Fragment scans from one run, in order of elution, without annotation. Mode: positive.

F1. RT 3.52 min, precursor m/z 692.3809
m/z 72.0800 (4.2); 86.0593 (11.0); 131.0799 (9.4); 166.1340 (6.7); 167.1175 (28.1); 184.1437 (96.7); 185.1469 (10.7); 253.1651 (5.5); 271.1768 (28.9); 272.1800 (6.1); 402.1986 (17.5); 674.3725 (17.7); 675.3746 (4.0); 692.3814 (100.0)

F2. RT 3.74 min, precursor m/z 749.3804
m/z 89.1061 (2.4); 217.1334 (2.7); 244.1314 (2.7); 244.1646 (8.3); 247.1766 (7.3); 334.2065 (8.4); 465.2302 (4.9); 737.4025 (100.0); 738.4054 (37.5); 739.4085 (10.4); 747.3524 (4.2)

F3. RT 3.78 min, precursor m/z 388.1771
m/z 70.0640 (6.9); 72.0801 (5.9); 83.0850 (3.1); 86.0589 (8.3); 86.0954 (4.7); 114.0534 (3.9); 129.1012 (3.9); 215.1382 (6.2); 216.1406 (7.3); 351.1773 (4.9); 353.1620 (4.5); 379.1747 (7.8); 388.1786 (100.0)

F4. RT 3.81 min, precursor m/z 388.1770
m/z 70.0640 (10.8); 72.0800 (4.6); 83.0837 (5.1); 84.0790 (3.2); 86.0590 (9.5); 86.0951 (9.1); 110.0714 (4.3); 129.1021 (3.1); 216.1420 (5.2); 379.1750 (8.0); 388.1788 (100.0)

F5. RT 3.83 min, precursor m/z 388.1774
m/z 70.0648 (9.7); 72.0800 (4.6); 83.0841 (6.9); 86.0594 (8.9); 86.0959 (9.5); 110.0713 (5.5); 351.1776 (4.3); 379.1740 (9.0); 388.1784 (100.0)

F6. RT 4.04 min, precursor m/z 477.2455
m/z 70.0641 (13.5); 72.0793 (2.3); 84.0792 (2.0); 86.0594 (2.8); 86.0957 (2.6); 97.1016 (2.0); 110.0707 (3.9); 120.0801 (4.2); 129.1013 (2.4); 131.0808 (3.7); 167.1169 (5.4); 171.0762 (3.1); 184.1441 (13.0); 211.1438 (2.6); 229.1542 (20.5); 230.1562 (4.6); 233.1255 (2.9); 245.1286 (20.3); 246.1308 (3.2); 267.1100 (100.0); 268.1136 (14.8); 345.1960 (2.4); 354.1997 (21.4); 354.7027 (5.6)

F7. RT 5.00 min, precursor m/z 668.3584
m/z 70.0642 (23.7); 86.0959 (2.2); 125.0711 (2.6); 167.0811 (11.7); 183.1488 (3.4); 184.1075 (16.7); 195.0764 (9.7); 201.1230 (16.0); 212.1026 (55.4); 213.1063 (6.3); 229.1183 (2.8); 229.1545 (100.0); 230.1580 (13.4); 264.1345 (4.2); 267.1342 (2.8); 292.1298 (2.0); 309.1454 (9.7); 326.1720 (6.9); 343.1975 (5.5); 440.2146 (10.2); 440.2503 (71.0); 441.2206 (2.8); 441.2533 (17.4); 442.2572 (2.4); 651.3362 (2.0); 668.3618 (52.8)

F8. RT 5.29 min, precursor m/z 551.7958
m/z 70.0639 (16.4); 86.0954 (22.4); 110.0709 (5.6); 116.0709 (6.2); 126.0541 (4.5); 129.1020 (2.6); 141.1010 (3.1); 155.1179 (4.5); 183.1122 (4.5); 183.1475 (4.6); 195.1129 (2.9); 200.1389 (25.9); 203.0659 (3.5); 211.1434 (4.4); 212.1031 (7.1); 228.1336 (9.9); 229.1537 (48.7); 230.1574 (3.4); 253.1282 (2.9); 309.1559 (2.6); 316.1492 (6.0); 325.1851 (5.8); 326.2064 (100.0); 327.2105 (6.6); 394.2278 (7.4); 394.7260 (3.7); 437.7365 (4.9); 551.7963 (19.6)

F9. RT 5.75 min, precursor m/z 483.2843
m/z 70.0637 (38.4); 71.0668 (2.4); 72.0799 (3.3); 74.0590 (2.9); 84.0434 (4.8); 86.0959 (13.4); 98.0596 (3.7); 101.0698 (3.1); 116.0693 (3.4); 126.0540 (3.5); 169.1323 (3.0); 183.1486 (12.7); 195.1114 (3.3); 211.1434 (15.8); 215.1383 (100.0); 216.1408 (10.4); 217.1419 (2.6); 230.1141 (2.8); 294.1791 (2.6); 308.1956 (7.4); 312.1903 (2.5); 316.1858 (8.4); 391.2350 (3.4); 409.2427 (2.6); 474.2805 (7.8); 474.7816 (5.9); 475.2825 (2.5); 483.2868 (10.5)

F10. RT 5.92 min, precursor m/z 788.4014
m/z 70.0636 (4.4); 72.0793 (2.2); 104.0520 (2.8); 120.0803 (7.6); 195.1107 (5.3); 212.1389 (3.9); 217.1324 (3.9); 226.1180 (5.2); 229.1548 (8.9); 230.1125 (3.2); 234.1072 (2.9); 244.1276 (2.5); 245.1276 (6.0); 266.1247 (11.9); 323.1731 (6.4); 331.1607 (15.4); 341.1808 (3.9); 352.1977 (6.1); 426.7401 (4.0); 428.2147 (62.8); 429.2188 (15.7); 430.2192 (3.6); 476.2630 (8.2); 788.4017 (100.0)

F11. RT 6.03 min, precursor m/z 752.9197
m/z 70.0639 (12.4); 86.0955 (4.7); 173.1282 (4.1); 197.1286 (6.4); 215.1380 (100.0); 216.1407 (10.4); 226.1184 (15.4); 229.1539 (4.4); 230.1132 (9.1); 244.1291 (9.6); 263.1378 (6.2); 296.1967 (12.9); 308.1992 (4.7); 316.1856 (15.9); 340.1613 (18.8); 357.1906 (5.8); 360.1924 (29.2); 409.2459 (4.6); 425.2504 (4.9); 426.2346 (4.6); 453.2466 (14.9); 540.2778 (5.5); 545.2917 (4.4); 638.3506 (8.1); 653.3599 (55.0); 654.3642 (16.1); 751.3755 (11.4); 752.9202 (50.9)

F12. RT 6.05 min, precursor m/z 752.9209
m/z 70.0645 (14.0); 197.1281 (6.0); 215.1387 (100.0); 216.1420 (12.4); 217.1196 (3.9); 226.1178 (15.0); 229.1553 (4.5); 230.1132 (6.1); 244.1280 (6.6); 263.1393 (3.9); 296.1976 (9.4); 308.1977 (4.4); 316.1865 (15.2); 331.1606 (3.9); 340.1611 (17.3); 360.1909 (26.9); 409.2436 (4.2); 425.2530 (6.4); 453.2459 (16.2); 454.2462 (4.7); 540.2767 (4.7); 545.2943 (6.2); 638.3505 (7.7); 653.3608 (43.7); 654.3640 (19.1); 655.3671 (4.5); 751.3752 (9.8); 752.9212 (56.3)

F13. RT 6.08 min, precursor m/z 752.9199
m/z 70.0639 (13.9); 173.1281 (5.2); 197.1280 (4.9); 215.1378 (100.0); 216.1413 (12.2); 226.1178 (15.5); 230.1139 (6.1); 261.1227 (6.4); 263.1374 (5.8); 296.1956 (7.7); 316.1851 (12.3); 331.1612 (4.7); 340.1601 (21.0); 357.1866 (4.5); 360.1910 (26.0); 409.2411 (4.8); 425.2493 (5.8); 426.2374 (4.7); 453.2442 (15.7); 454.2467 (5.1); 545.2922 (6.8); 638.3487 (8.8); 653.3591 (44.6); 654.3605 (19.3); 655.3578 (5.5); 750.3833 (7.8); 751.3651 (13.8); 752.9185 (52.0)

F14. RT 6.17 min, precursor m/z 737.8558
m/z 70.0640 (9.1); 72.0799 (2.8); 86.0962 (2.2); 116.0704 (3.9); 183.1484 (4.9); 200.1384 (3.5); 211.1431 (2.1); 212.1030 (4.6); 213.1231 (100.0); 214.1270 (12.5); 215.1300 (2.4); 217.0819 (3.0); 312.1928 (3.2); 330.2020 (2.5); 541.2976 (3.6); 638.3521 (2.0); 678.3279 (3.6); 678.8287 (2.4); 737.8571 (10.1)

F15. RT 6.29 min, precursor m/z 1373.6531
m/z 229.1536 (1.0); 440.2492 (12.0); 441.2524 (2.5); 553.3345 (1.7); 554.3390 (0.5); 668.3603 (0.6); 755.3918 (0.8); 821.3304 (0.7); 916.4023 (1.3); 917.4061 (0.7); 934.4150 (11.1); 935.4189 (4.7); 936.4209 (1.3); 1025.5649 (1.2); 1086.5518 (0.8); 1145.5149 (1.5); 1146.5165 (1.2); 1356.6422 (0.7); 1373.6581 (100.0)

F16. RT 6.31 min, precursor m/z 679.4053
m/z 70.0642 (7.8); 72.0796 (2.9); 116.0700 (4.5); 183.1494 (2.2); 211.1446 (2.3); 213.1231 (100.0); 214.1269 (11.5); 215.1300 (2.1); 229.1552 (5.0); 308.1960 (2.1); 312.1920 (2.1); 326.2075 (12.2); 679.4072 (6.9)

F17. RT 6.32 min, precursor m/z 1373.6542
m/z 229.1540 (1.1); 440.2508 (12.2); 441.2527 (2.8); 553.3356 (1.9); 916.4033 (1.2); 934.4160 (9.9); 935.4180 (4.0); 936.4259 (1.5); 1025.5681 (1.5); 1145.5118 (1.4); 1373.6593 (100.0)

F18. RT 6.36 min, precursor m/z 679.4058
m/z 70.0642 (7.4); 72.0802 (2.6); 116.0701 (4.6); 183.1492 (2.5); 211.1436 (2.5); 213.1232 (100.0); 214.1264 (12.0); 229.1546 (3.2); 244.1289 (2.5); 312.1927 (3.1); 326.2079 (4.4); 679.4069 (6.1)

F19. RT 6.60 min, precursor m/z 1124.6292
m/z 199.1433 (2.9); 247.1290 (1.8); 296.1958 (2.1); 342.1804 (9.9); 343.1838 (1.7); 344.1814 (11.4); 345.1847 (1.9); 427.2688 (1.8); 454.2276 (4.4); 455.2231 (2.2); 455.2639 (11.0); 456.2675 (2.9); 472.2400 (6.7); 472.2892 (3.6); 486.2700 (2.4); 554.3344 (1.7); 555.3290 (2.1); 583.3232 (29.4); 584.3255 (8.7); 585.3297 (2.3); 653.4016 (4.2); 682.3907 (3.7); 781.4604 (14.9); 782.4623 (6.5); 926.4963 (37.5); 927.4985 (18.8); 928.5037 (5.1); 1124.6334 (100.0)

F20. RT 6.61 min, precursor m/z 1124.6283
m/z 199.1435 (2.6); 296.1963 (2.0); 342.1802 (9.0); 343.1832 (1.9); 344.1808 (10.8); 345.1840 (1.9); 427.2696 (2.3); 454.2294 (4.7); 455.2192 (2.2); 455.2642 (11.9); 456.2688 (3.1); 472.2392 (6.6); 472.2901 (4.0); 486.2698 (2.6); 554.3340 (1.8); 555.3295 (3.1); 583.3235 (36.1); 584.3270 (12.5); 585.3292 (2.9); 653.4022 (5.1); 654.4022 (2.6); 682.3911 (4.4); 781.4601 (17.2); 782.4625 (7.7); 926.4968 (39.9); 927.5005 (19.8); 928.5029 (6.2); 1124.6338 (100.0)

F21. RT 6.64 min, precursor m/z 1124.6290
m/z 199.1443 (2.8); 296.1982 (2.4); 342.1814 (9.3); 343.1844 (2.0); 344.1823 (11.4); 427.2708 (2.0); 454.2300 (5.5); 455.2242 (2.5); 455.2656 (13.4); 456.2694 (3.6); 472.2409 (7.9); 472.2914 (4.3); 486.2715 (3.5); 554.3353 (2.2); 555.3315 (3.9); 583.3249 (43.8); 584.3284 (14.7); 585.3317 (3.3); 653.4034 (6.5); 654.4061 (2.9); 682.3940 (5.3); 781.4626 (22.4); 782.4658 (9.8); 783.4684 (2.4); 926.5001 (46.7); 927.5026 (23.9); 928.5057 (6.8); 1124.6385 (100.0)

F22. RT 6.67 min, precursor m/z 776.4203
m/z 70.0646 (14.6); 86.0976 (5.6); 101.0714 (4.3); 197.1287 (4.8); 229.1559 (6.1); 230.1134 (17.0); 244.1299 (13.3); 245.1133 (100.0); 246.1172 (10.0); 296.1978 (8.3); 331.1606 (10.7); 583.3264 (11.9); 725.4211 (27.6); 726.4216 (13.1); 776.4265 (40.0)

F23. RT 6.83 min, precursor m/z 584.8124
m/z 70.0638 (23.4); 72.0797 (4.5); 84.0445 (3.9); 86.0950 (16.5); 101.0695 (5.2); 116.0701 (3.3); 120.0793 (7.9); 169.1352 (2.4); 195.1128 (5.1); 197.1280 (3.6); 209.0921 (3.8); 211.1425 (2.9); 215.1381 (14.5); 217.1322 (6.6); 227.1006 (3.5); 229.1526 (3.6); 243.1332 (22.2); 244.1338 (7.5); 245.1123 (100.0); 246.1140 (10.7); 342.1992 (24.6); 343.2038 (4.0); 358.2107 (3.2); 373.1714 (3.4); 427.2678 (4.2); 455.2660 (6.2); 486.2586 (3.5); 584.8136 (9.6)

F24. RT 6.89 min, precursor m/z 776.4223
m/z 70.0641 (9.0); 86.0956 (3.7); 101.0703 (3.9); 148.0600 (2.6); 197.1278 (5.8); 209.0918 (2.5); 230.1134 (14.6); 245.1130 (100.0); 246.1164 (10.8); 296.1972 (11.0); 298.1765 (3.0); 331.1613 (10.8); 342.1805 (5.8); 355.1607 (4.3); 373.1714 (2.5); 395.2655 (5.8); 397.2448 (3.4); 455.2670 (5.9); 472.2928 (2.8); 496.3130 (3.0); 583.3250 (12.6); 584.3273 (4.2); 626.3502 (4.7); 707.4080 (3.4); 725.4180 (27.1); 726.4214 (10.3); 727.4236 (2.6); 776.4236 (28.1)

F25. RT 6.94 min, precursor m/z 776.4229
m/z 70.0643 (14.8); 86.0959 (5.0); 148.0603 (3.4); 169.1336 (3.4); 197.1289 (6.6); 215.1397 (11.7); 229.1556 (8.5); 230.1138 (20.1); 244.1286 (9.3); 245.1131 (100.0); 246.1162 (13.2); 296.1968 (13.4); 326.2063 (11.0); 331.1621 (11.4); 342.1836 (5.0); 355.1611 (3.9); 395.2698 (5.3); 455.2684 (4.3); 473.2758 (11.0); 583.3256 (9.8); 725.4194 (32.1); 726.4251 (11.8); 774.4227 (7.8); 776.4238 (54.2)

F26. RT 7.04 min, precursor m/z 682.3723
m/z 70.0644 (14.5); 86.0962 (2.6); 130.0500 (2.2); 147.0762 (17.8); 197.1282 (2.2); 215.1388 (2.7); 217.1335 (5.2); 226.1546 (11.6); 227.1037 (3.9); 227.1591 (2.0); 229.1556 (6.3); 230.1133 (2.4); 244.1291 (100.0); 245.1311 (14.7); 246.1346 (3.1); 340.1324 (3.1); 440.2513 (3.1); 487.2047 (2.6); 561.3384 (3.4); 682.3759 (25.0)

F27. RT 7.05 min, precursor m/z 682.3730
m/z 70.0639 (15.1); 86.0957 (3.7); 130.0493 (3.0); 147.0758 (14.3); 183.1482 (2.7); 211.1455 (2.2); 215.1396 (4.2); 217.1327 (6.4); 226.1548 (12.7); 227.1042 (5.1); 229.1547 (5.0); 230.1136 (6.9); 244.1290 (100.0); 245.1314 (15.9); 246.1352 (3.3); 340.1320 (3.3); 438.3076 (2.4); 440.2498 (3.5); 487.1989 (2.3); 561.3356 (3.0); 561.8403 (3.4); 680.3508 (3.5); 682.3738 (26.9)

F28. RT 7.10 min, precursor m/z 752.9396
m/z 70.0643 (9.6); 72.0803 (3.0); 86.0952 (2.0); 126.0546 (2.9); 183.1480 (2.9); 195.1116 (3.4); 197.1280 (2.2); 211.1429 (5.3); 215.1391 (6.1); 229.1549 (4.3); 230.1136 (3.1); 263.1382 (28.7); 264.1410 (5.3); 308.1967 (2.7); 326.2080 (6.2); 360.1911 (100.0); 361.1937 (20.3); 362.1957 (3.4); 459.2622 (3.7); 751.4312 (4.5); 752.9400 (14.4)

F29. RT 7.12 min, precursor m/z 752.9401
m/z 70.0642 (8.5); 72.0795 (3.1); 86.0954 (2.2); 126.0543 (2.7); 169.1329 (2.6); 183.1494 (2.5); 195.1126 (3.2); 211.1448 (4.8); 215.1377 (4.2); 229.1552 (3.5); 263.1385 (32.2); 264.1425 (5.2); 308.1945 (2.9); 326.2076 (4.0); 360.1911 (100.0); 361.1946 (22.9); 362.1982 (3.3); 459.2596 (3.2); 752.9401 (15.1)

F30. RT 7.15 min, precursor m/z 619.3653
m/z 70.0638 (3.0); 224.1252 (11.6); 321.1779 (100.0); 322.1814 (15.1)

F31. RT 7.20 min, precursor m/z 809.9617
m/z 70.0635 (6.5); 72.0791 (3.4); 197.1265 (2.3); 200.1393 (4.5); 211.1446 (2.5); 215.1382 (8.3); 228.1334 (2.8); 229.1533 (6.7); 245.1136 (3.0); 263.1384 (22.1); 264.1413 (3.2); 301.2483 (3.1); 308.1963 (2.7); 360.1917 (100.0); 361.1947 (20.3); 362.1969 (2.6); 459.2576 (5.9); 473.2744 (3.8); 809.9632 (26.0)

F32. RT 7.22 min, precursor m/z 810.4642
m/z 70.0640 (5.4); 197.1295 (2.5); 200.1385 (4.4); 215.1395 (6.3); 228.1341 (3.1); 229.1548 (5.4); 230.1131 (2.4); 244.1287 (2.5); 263.1380 (23.4); 264.1410 (4.3); 301.2486 (2.5); 308.1963 (2.4); 360.1916 (100.0); 361.1948 (21.7); 459.2625 (5.0); 807.4396 (3.7); 807.9496 (5.1); 810.4637 (21.8)

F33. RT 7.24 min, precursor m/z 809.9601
m/z 70.0639 (4.1); 72.0791 (3.4); 195.1133 (2.4); 197.1276 (2.3); 200.1394 (5.4); 215.1401 (4.6); 228.1347 (3.4); 229.1552 (5.5); 230.1129 (3.4); 263.1395 (23.0); 264.1443 (2.8); 301.2484 (4.5); 360.1924 (100.0); 361.1946 (22.7); 362.1976 (3.1); 383.2304 (3.9); 459.2627 (4.1); 473.2785 (2.3); 807.9457 (4.0); 809.9657 (22.6)

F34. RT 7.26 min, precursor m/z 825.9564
m/z 70.0643 (5.5); 197.1285 (6.3); 199.1077 (9.5); 227.1027 (30.5); 229.1180 (8.6); 230.1134 (22.8); 247.1297 (6.4); 296.1970 (18.1); 298.1755 (5.8); 331.1614 (18.0); 342.1830 (6.1); 344.1821 (100.0); 345.1850 (16.1); 395.2650 (13.2); 397.2458 (5.7); 454.2289 (4.8); 455.2651 (8.0); 496.3148 (5.0); 527.2853 (5.0); 583.3257 (23.3); 584.3289 (8.1); 608.3428 (5.2); 626.3512 (13.5); 707.4098 (8.1); 725.4200 (55.9); 726.4236 (23.2); 727.4233 (5.7); 825.9601 (81.9)

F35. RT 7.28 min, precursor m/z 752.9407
m/z 70.0641 (4.9); 211.1440 (2.0); 263.1390 (27.1); 264.1423 (4.2); 360.1924 (100.0); 361.1954 (22.5); 362.1988 (3.2); 459.2620 (3.5); 752.9435 (12.0)

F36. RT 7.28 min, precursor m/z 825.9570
m/z 70.0646 (7.2); 197.1288 (8.6); 199.1078 (13.9); 227.1030 (34.1); 229.1189 (10.2); 230.1132 (25.5); 244.1299 (9.4); 247.1283 (6.6); 296.1974 (19.0); 298.1743 (4.5); 331.1608 (18.7); 342.1812 (5.9); 344.1819 (100.0); 345.1856 (20.6); 395.2666 (12.7); 397.2439 (5.5); 430.2326 (4.8); 455.2663 (8.1); 527.2828 (5.0); 583.3250 (20.3); 584.3282 (7.7); 626.3514 (10.0); 707.4083 (8.6); 725.4203 (57.2); 726.4225 (21.4); 727.4277 (6.3); 823.4244 (6.0); 825.9596 (82.7)

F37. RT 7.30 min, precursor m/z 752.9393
m/z 70.0643 (4.3); 72.0802 (2.7); 126.0547 (2.1); 211.1443 (2.2); 263.1395 (26.8); 264.1431 (3.9); 360.1925 (100.0); 361.1961 (21.4); 362.1976 (2.8); 459.2613 (3.4); 752.9435 (11.0)

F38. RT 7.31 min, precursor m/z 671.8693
m/z 70.0646 (15.4); 72.0797 (2.2); 86.0960 (1.8); 169.1335 (43.8); 170.1365 (3.5); 171.1499 (2.1); 197.1288 (56.3); 198.1332 (7.2); 199.1077 (1.6); 199.1452 (2.8); 227.1046 (2.2); 229.1169 (1.6); 229.1550 (4.3); 244.1304 (2.1); 263.1403 (2.0); 296.1983 (40.2); 297.2013 (5.2); 344.1828 (5.0); 367.2741 (3.2); 389.2524 (2.1); 395.2638 (6.1); 473.2773 (5.0); 474.7456 (1.9); 671.8749 (100.0)

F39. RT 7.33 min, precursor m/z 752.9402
m/z 70.0642 (4.8); 72.0797 (2.6); 195.1123 (2.1); 211.1439 (2.3); 263.1389 (26.4); 264.1413 (4.2); 308.1960 (2.0); 360.1917 (100.0); 361.1948 (22.6); 362.1991 (3.2); 459.2597 (4.1); 752.9415 (12.1)

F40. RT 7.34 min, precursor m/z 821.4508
m/z 70.0635 (12.1); 86.0961 (7.6); 183.1485 (12.5); 185.0905 (11.2); 200.1388 (40.3); 211.1427 (10.4); 228.1339 (14.7); 229.1561 (15.8); 230.1132 (9.4); 245.1134 (8.6); 263.1392 (23.1); 264.1390 (8.4); 337.2235 (21.8); 344.1799 (9.9); 360.1927 (100.0); 361.1951 (17.7); 365.2191 (19.5); 429.2129 (12.3); 457.2082 (17.6); 577.3008 (9.7); 707.3933 (36.8); 707.8932 (37.2); 708.3907 (14.8); 725.4190 (9.7); 793.4248 (24.1); 794.4269 (10.9); 818.4968 (11.1)

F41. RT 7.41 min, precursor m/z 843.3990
m/z 70.0639 (2.3); 229.1540 (2.2); 230.1129 (2.7); 245.1132 (5.5); 360.1912 (2.3); 771.4152 (5.2); 772.4194 (2.1); 843.4003 (100.0)

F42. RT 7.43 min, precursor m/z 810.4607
m/z 70.0647 (4.7); 169.1321 (2.0); 195.1143 (2.6); 200.1391 (2.3); 229.1550 (3.6); 245.1195 (3.3); 263.1390 (20.3); 264.1398 (2.6); 360.1923 (100.0); 361.1960 (20.2); 362.1975 (3.1); 459.2606 (4.8); 638.3535 (3.2); 808.4465 (3.6); 810.4637 (20.9)

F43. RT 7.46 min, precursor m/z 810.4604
m/z 70.0639 (5.8); 72.0798 (3.0); 126.0534 (2.3); 195.1136 (3.3); 200.1396 (3.9); 215.1404 (3.1); 229.1560 (4.2); 245.1122 (3.3); 263.1395 (22.9); 264.1407 (3.8); 360.1921 (100.0); 361.1943 (21.3); 362.1961 (2.9); 459.2626 (4.1); 810.4665 (19.4)

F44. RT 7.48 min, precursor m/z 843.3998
m/z 70.0644 (3.4); 211.1453 (2.5); 229.1557 (3.2); 230.1129 (3.3); 245.1133 (4.3); 771.4173 (4.7); 772.4163 (2.1); 843.4014 (100.0)

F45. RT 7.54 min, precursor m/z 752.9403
m/z 70.0642 (7.3); 72.0795 (3.4); 183.1495 (2.3); 195.1112 (3.1); 197.1275 (2.3); 211.1438 (2.9); 263.1389 (32.5); 264.1425 (4.5); 308.1961 (2.4); 360.1913 (100.0); 361.1946 (22.1); 362.1967 (2.7); 459.2603 (3.5); 752.9395 (16.0)

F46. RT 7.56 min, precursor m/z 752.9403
m/z 70.0642 (6.8); 72.0798 (3.1); 126.0548 (2.6); 183.1490 (2.6); 195.1127 (3.4); 197.1287 (2.3); 211.1425 (3.2); 229.1543 (2.4); 263.1383 (28.9); 264.1414 (4.8); 360.1916 (100.0); 361.1944 (23.3); 362.1984 (2.9); 459.2609 (3.1); 751.4305 (2.4); 752.9421 (15.6)

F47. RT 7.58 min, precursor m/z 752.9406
m/z 70.0643 (7.4); 72.0805 (3.7); 126.0552 (2.4); 195.1122 (3.3); 211.1425 (4.2); 229.1547 (3.1); 245.1132 (2.1); 263.1388 (34.5); 264.1410 (5.5); 308.1972 (2.6); 360.1913 (100.0); 361.1948 (24.9); 362.1978 (3.8); 459.2602 (3.8); 752.9427 (15.7)

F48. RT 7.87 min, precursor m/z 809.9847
m/z 70.0641 (6.7); 72.0797 (3.7); 120.0801 (3.7); 126.0540 (4.1); 183.1486 (3.7); 211.1432 (7.2); 229.1544 (4.1); 245.1271 (7.4); 279.1689 (4.0); 342.1802 (6.4); 344.1805 (3.8); 360.1908 (5.2); 376.2227 (11.9); 473.2753 (100.0); 474.2776 (26.3); 475.2812 (5.0); 572.3459 (4.7); 751.4352 (3.7); 809.9840 (42.5)

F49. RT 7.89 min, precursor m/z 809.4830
m/z 70.0643 (7.2); 72.0797 (3.5); 120.0792 (3.1); 126.0538 (2.2); 195.1139 (2.3); 197.1270 (2.1); 211.1443 (3.4); 217.1341 (3.4); 229.1548 (3.2); 245.1274 (7.3); 279.1701 (3.8); 308.1988 (2.3); 342.1812 (6.0); 344.1845 (5.0); 360.1929 (4.0); 376.2240 (10.2); 377.2263 (2.3); 473.2771 (100.0); 474.2800 (27.7); 475.2824 (4.7); 572.3487 (4.2); 743.9391 (2.9); 744.4398 (2.4); 751.4345 (2.8); 809.4845 (41.0)

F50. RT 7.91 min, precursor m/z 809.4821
m/z 70.0642 (3.4); 72.0798 (2.7); 120.0801 (2.8); 183.1489 (2.6); 195.1116 (2.8); 197.1274 (2.1); 211.1436 (2.5); 245.1267 (5.7); 279.1704 (2.5); 342.1809 (6.3); 360.1933 (4.0); 376.2240 (10.8); 377.2264 (3.3); 473.2761 (100.0); 474.2796 (26.8); 475.2805 (4.8); 572.3436 (3.7); 751.4351 (2.8); 809.4839 (36.0)

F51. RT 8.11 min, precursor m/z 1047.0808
m/z 183.1489 (3.9); 211.1442 (9.1); 227.1017 (2.2); 245.1134 (4.3); 344.1821 (20.4); 345.1853 (3.6); 990.5476 (5.0); 991.0438 (6.2); 991.5481 (2.7); 1036.5958 (2.9); 1047.0864 (100.0)

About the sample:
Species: Burkholderia
Instrument: impact
Time: 48 h
Strain: Burkholderia dolosa AU0645
Extract: solid-phase extraction
Medium: LB
Dataset: Burkholderia trimethoprim LB
Tags: Burkholderia, Trimethoprim
MassIVE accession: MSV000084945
